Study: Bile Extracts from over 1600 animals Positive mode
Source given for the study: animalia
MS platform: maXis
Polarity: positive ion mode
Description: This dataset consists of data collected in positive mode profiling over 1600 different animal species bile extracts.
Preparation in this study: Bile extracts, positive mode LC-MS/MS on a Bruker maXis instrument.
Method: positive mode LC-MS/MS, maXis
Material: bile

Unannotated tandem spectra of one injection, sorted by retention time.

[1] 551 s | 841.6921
226.9512 / 9, 241.1452 / 9, 319.2115 / 10, 319.2278 / 12, 321.2371 / 12, 559.4312 / 10, 561.4080 / 15, 585.4343 / 8, 839.6754 / 46, 841.6893 / 100

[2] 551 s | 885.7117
335.2224 / 18, 336.2248 / 8, 629.4713 / 9, 630.4868 / 5, 631.4611 / 6, 881.6943 / 6, 882.6844 / 6, 883.6628 / 18, 883.7098 / 20, 885.7148 / 100

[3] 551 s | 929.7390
353.2336 / 6, 381.2100 / 7, 381.2669 / 19, 647.4905 / 11, 675.5140 / 6, 925.7152 / 9, 926.7217 / 17, 927.6362 / 11, 927.7277 / 36, 929.7380 / 100

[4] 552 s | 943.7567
365.2256 / 6, 367.2441 / 16, 368.2505 / 4, 661.5063 / 5, 687.5100 / 8, 688.5221 / 3, 939.7664 / 7, 940.7718 / 12, 941.7491 / 27, 943.7550 / 100

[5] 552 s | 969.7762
365.2313 / 5, 367.2447 / 14, 368.2445 / 4, 685.4960 / 4, 687.5178 / 14, 688.5200 / 8, 689.5226 / 2, 966.7354 / 2, 967.7648 / 26, 969.7737 / 100

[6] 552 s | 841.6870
241.1416 / 10, 319.2242 / 24, 320.2234 / 7, 321.2369 / 10, 521.4604 / 9, 559.4261 / 9, 561.4088 / 16, 641.5099 / 6, 839.6662 / 50, 841.6879 / 100

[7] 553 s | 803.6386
146.9834 / 5, 225.1087 / 24, 519.3716 / 9, 520.3712 / 5, 547.3981 / 15, 548.4023 / 6, 601.5154 / 6, 801.6213 / 7, 801.6737 / 6, 803.6381 / 100

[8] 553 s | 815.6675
211.0973 / 8, 241.1436 / 11, 319.2232 / 23, 557.4174 / 10, 559.4374 / 14, 561.4089 / 16, 613.4818 / 8, 813.5576 / 15, 813.6575 / 100, 815.6710 / 98

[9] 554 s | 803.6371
225.1085 / 23, 226.9469 / 10, 519.3601 / 16, 520.3670 / 5, 547.3798 / 14, 621.4877 / 11, 622.4914 / 5, 801.5994 / 6, 801.6553 / 6, 803.6392 / 100

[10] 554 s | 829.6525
146.9835 / 7, 216.9272 / 6, 225.1078 / 24, 253.1389 / 10, 545.3798 / 6, 547.4022 / 13, 573.4211 / 6, 647.5107 / 6, 827.6640 / 9, 829.6505 / 100

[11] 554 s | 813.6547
184.0739 / 15, 200.9516 / 12, 291.1989 / 10, 319.2234 / 35, 321.2393 / 14, 495.4384 / 9, 535.3989 / 8, 557.4194 / 15, 585.4429 / 9, 813.6595 / 100

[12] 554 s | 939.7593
226.9606 / 26, 335.2199 / 37, 365.2246 / 20, 367.2434 / 61, 657.5109 / 17, 661.4867 / 15, 685.4966 / 21, 687.5165 / 26, 936.7341 / 40, 937.7398 / 100

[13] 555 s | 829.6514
146.9825 / 9, 216.9227 / 8, 225.1130 / 20, 226.9565 / 12, 234.1665 / 8, 253.1390 / 11, 545.3801 / 7, 827.5751 / 6, 827.6188 / 9, 829.6516 / 100

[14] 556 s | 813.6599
184.0570 / 10, 184.0784 / 17, 200.9527 / 16, 209.1214 / 12, 291.1969 / 10, 299.0526 / 8, 319.2238 / 33, 320.2281 / 10, 557.4111 / 17, 813.6566 / 100

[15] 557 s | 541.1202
301.0579 / 1, 541.1190 / 100

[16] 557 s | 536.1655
167.0598 / 44, 225.0421 / 10, 239.0986 / 15, 281.0519 / 11, 299.0617 / 100, 300.0621 / 24, 301.0590 / 13, 344.9774 / 19, 359.0271 / 10, 415.0372 / 10

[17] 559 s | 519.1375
167.0581 / 53, 225.0430 / 15, 239.0939 / 21, 281.0524 / 14, 283.0273 / 12, 299.0625 / 100, 300.0617 / 32, 301.0604 / 15, 344.9762 / 22, 359.0306 / 12

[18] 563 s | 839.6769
158.9638 / 14, 226.9536 / 99, 241.1375 / 11, 319.2205 / 20, 362.9221 / 16, 373.2183 / 11, 549.4965 / 13, 557.3918 / 11, 837.6559 / 13, 839.6727 / 100

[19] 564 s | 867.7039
158.9674 / 8, 200.9596 / 11, 216.9250 / 10, 226.9536 / 60, 293.2054 / 9, 351.2552 / 9, 803.6379 / 15, 864.6693 / 9, 865.6868 / 27, 867.7134 / 100

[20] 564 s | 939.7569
226.9511 / 27, 335.2167 / 24, 362.9121 / 14, 365.2310 / 22, 367.2408 / 20, 655.4867 / 15, 687.5280 / 16, 803.6161 / 14, 937.7410 / 100, 939.7565 / 93

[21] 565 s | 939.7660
226.9522 / 20, 335.2147 / 20, 641.5052 / 11, 655.4955 / 12, 803.6621 / 15, 804.6517 / 10, 936.7039 / 12, 937.6345 / 17, 937.7467 / 64, 939.7615 / 100

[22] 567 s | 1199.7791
378.9336 / 3, 731.3447 / 3, 1197.7173 / 5, 1197.7920 / 4, 1199.7847 / 100

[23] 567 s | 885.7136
158.9700 / 8, 290.2214 / 7, 335.2088 / 12, 337.2421 / 7, 629.4782 / 17, 630.4973 / 7, 829.6580 / 7, 883.6134 / 7, 883.6983 / 24, 885.7086 / 100

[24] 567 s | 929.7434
218.9251 / 11, 353.2249 / 9, 381.1907 / 7, 381.2581 / 14, 382.2737 / 12, 675.4847 / 11, 701.5259 / 9, 926.7086 / 16, 927.7426 / 18, 929.7418 / 100

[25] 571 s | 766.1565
158.9644 / 6, 184.0455 / 3, 200.9529 / 7, 226.9540 / 13, 356.0645 / 2, 362.9249 / 3, 378.3600 / 2, 398.2642 / 2, 699.6385 / 3, 766.1591 / 100

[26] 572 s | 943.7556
226.9534 / 11, 365.2239 / 6, 367.2476 / 22, 661.4926 / 11, 687.4685 / 5, 687.5134 / 8, 939.7612 / 27, 940.7603 / 19, 941.7549 / 32, 943.7539 / 100

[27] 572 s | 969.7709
158.9698 / 8, 216.9225 / 8, 226.8996 / 8, 226.9501 / 21, 367.2454 / 16, 687.5133 / 8, 829.6429 / 8, 966.7664 / 10, 967.7525 / 26, 969.7602 / 100

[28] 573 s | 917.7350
216.9259 / 12, 226.9553 / 9, 367.2479 / 17, 913.6823 / 19, 913.7469 / 47, 914.6422 / 10, 914.7401 / 44, 915.1934 / 13, 915.7228 / 32, 917.7261 / 100

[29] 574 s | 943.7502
158.9665 / 16, 365.2244 / 9, 367.2460 / 25, 687.5137 / 10, 688.5188 / 6, 939.7256 / 19, 939.7709 / 27, 940.7675 / 22, 941.7610 / 46, 943.7601 / 100

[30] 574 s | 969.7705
158.9638 / 11, 216.9256 / 7, 226.9482 / 10, 362.9245 / 11, 365.2321 / 8, 367.2436 / 14, 685.5072 / 10, 687.4916 / 8, 967.7643 / 38, 969.7687 / 100
